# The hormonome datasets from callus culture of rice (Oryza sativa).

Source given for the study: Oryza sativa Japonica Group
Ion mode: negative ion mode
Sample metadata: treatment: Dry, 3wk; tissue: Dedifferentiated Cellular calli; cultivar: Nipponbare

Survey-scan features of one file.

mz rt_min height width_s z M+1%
289.084 6.07 4.7e4 6 - -
289.051 6.09 3.5e4 6 - -
291.091 6.10 4.9e5 11 - -
289.139 6.14 9.6e3 4 - -
291.171 6.16 7.1e4 7 - -
289.166 6.17 4.3e6 6 - -
289.149 6.20 7.7e4 7 - -
291.045 6.23 1.3e3 4 - -
290.988 6.26 2.2e3 3 - -
289.179 6.27 8.1e3 3 - -
289.142 6.29 5.3e3 5 - -
291.063 6.31 2.4e4 6 - -
289.158 6.31 3.0e4 6 - -
291.164 6.32 9.3e4 5 - -
291.117 6.33 1.6e4 4 - -
291.099 6.33 1.5e4 5 - -
289.113 6.34 1.2e6 5 - -
291.145 6.40 5.8e5 8 - -
291.108 6.40 3.1e5 11 - -
289.139 6.41 1.2e4 8 - -
289.142 6.41 1.1e4 9 - -
291.091 6.45 2.9e6 6 - -
289.085 6.49 2.4e4 11 - -
291.196 6.49 3.5e3 6 - -
289.105 6.52 3.1e4 5 - -
291.171 6.59 4.1e4 15 - -
289.166 6.60 2.5e6 16 - -
289.076 6.62 5.9e4 7 - -
289.060 6.63 7.5e3 5 - -
291.047 6.64 8.8e3 11 - -
289.202 6.65 3.6e3 4 - -
291.181 6.66 1.1e5 12 - -
289.130 6.68 1.6e6 5 - -
291.135 6.68 2.5e4 6 - -
291.118 6.68 1.6e4 4 - -
291.055 6.69 5.9e4 5 - -
291.063 6.71 3.2e4 5 - -
289.179 6.72 3.1e3 3 - -
291.127 6.80 7.3e3 19 - -
290.988 6.80 1.6e3 2 - -
289.121 6.80 9.4e3 5 - -
289.112 6.84 2.0e5 6 - -
291.096 6.84 3.3e5 5 - -
289.099 6.85 2.7e4 3 - -
289.083 6.88 5.7e6 5 - -
291.055 6.90 1.5e5 5 - -
289.105 6.90 3.4e4 5 - -
291.012 6.95 5.6e3 7 - -
289.140 6.97 1.1e4 16 - -
291.159 6.98 2.3e3 5 - -
291.123 6.99 1.5e3 3 - -
291.181 7.01 1.1e5 8 - -
291.072 7.02 1.9e4 8 - -
289.076 7.03 4.0e5 8 - -
291.136 7.06 2.6e4 9 - -
289.103 7.06 3.0e3 2 - -
291.099 7.11 8.5e4 6 - -
289.049 7.12 1.6e3 3 - -
289.201 7.13 2.2e3 2 - -
291.091 7.15 7.0e5 7 - -
291.108 7.15 1.4e5 9 - -
289.166 7.16 3.7e6 9 - -
289.130 7.16 5.7e5 10 - -
291.055 7.18 2.7e5 5 - -
291.145 7.19 3.2e5 7 - -
289.012 7.20 7.2e3 9 - -
289.149 7.26 2.0e5 9 - -
289.093 7.36 8.7e4 27 - -
289.121 7.37 4.6e4 3 - -
289.144 7.40 8.0e3 5 - -
291.136 7.44 6.6e5 6 - -
289.130 7.45 2.9e6 8 - -
291.145 7.46 1.4e6 5 - -
289.116 7.48 1.9e4 4 - -
291.091 7.48 7.5e5 6 - -
289.012 7.49 5.6e3 3 - -
137.036 7.52 2.6e3 4 - -
140.983 7.54 1.0e3 3 - -
141.031 7.56 3.0e3 2 - -
140.994 7.60 8.4e2 2 - -
137.036 7.60 2.8e3 8 - -
141.031 7.62 3.3e3 6 - -
141.050 7.63 7.7e3 6 - -
136.992 7.65 9.0e3 13 - -
137.020 7.66 8.3e3 8 - -
141.075 7.67 1.1e3 5 - -
141.031 7.72 3.0e3 6 - -
141.039 7.72 4.5e2 2 - -
137.050 7.74 5.1e2 3 - -
141.067 7.74 6.4e2 3 - -
140.994 7.74 6.1e2 4 - -
141.075 7.75 6.3e2 3 - -
136.991 7.77 4.7e3 6 - -
141.031 7.80 3.0e3 10 - -
137.024 7.81 2.3e5 34 - -
140.986 7.83 2.9e4 27 - -
141.017 7.84 2.6e4 30 - -
137.029 7.85 9.6e2 4 - -
141.092 7.85 1.9e4 10 - -
136.991 7.86 5.2e3 3 - -
